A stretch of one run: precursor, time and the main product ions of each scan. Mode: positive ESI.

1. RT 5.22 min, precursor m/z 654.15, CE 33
253.15 / 108
354.95 / 214
456.38 / 236
457.02 / 999
492.11 / 33

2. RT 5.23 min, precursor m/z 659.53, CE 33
395.25 / 50
497.42 / 999
498.46 / 245
557.33 / 22

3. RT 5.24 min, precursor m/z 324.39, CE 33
99.99 / 270
113.08 / 80
221.18 / 89
244.23 / 58
261.38 / 52
262.39 / 49
280.36 / 95
286.54 / 88
287.40 / 152
288.37 / 164
304.42 / 48
305.32 / 345
306.40 / 999
307.44 / 61

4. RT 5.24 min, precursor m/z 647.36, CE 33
306.40 / 26
323.34 / 240
324.38 / 999
325.42 / 29

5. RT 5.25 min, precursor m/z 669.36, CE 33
344.27 / 34
345.29 / 277
346.34 / 999
347.42 / 44

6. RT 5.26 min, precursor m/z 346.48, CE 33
185.17 / 141
199.14 / 247
243.23 / 111
253.32 / 105
283.24 / 212
287.76 / 115
299.54 / 127
303.33 / 141
304.62 / 107
310.66 / 206
317.25 / 214
327.26 / 999
328.42 / 750
329.29 / 543

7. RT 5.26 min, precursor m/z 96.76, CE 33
95.84 / 999
96.91 / 349

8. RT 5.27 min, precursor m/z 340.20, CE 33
136.97 / 33
177.22 / 62
195.02 / 50
203.11 / 135
221.28 / 42
229.32 / 59
243.22 / 205
261.17 / 412
269.15 / 132
287.25 / 748
304.24 / 83
305.20 / 120
312.27 / 41
322.17 / 999

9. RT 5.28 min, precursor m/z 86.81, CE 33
85.99 / 76
86.90 / 999

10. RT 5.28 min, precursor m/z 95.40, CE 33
94.28 / 59
95.04 / 384
95.88 / 999

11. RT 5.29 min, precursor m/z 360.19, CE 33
163.05 / 167
342.91 / 999

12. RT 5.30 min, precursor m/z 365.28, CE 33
243.27 / 999
244.19 / 164

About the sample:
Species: Nicotiana tabacum
Sample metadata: strain: White Burley; material: leaf; method: LC-MS positive ion mode, Thermo LTQ
Study: M-CMV infected Nicotiana tabacum
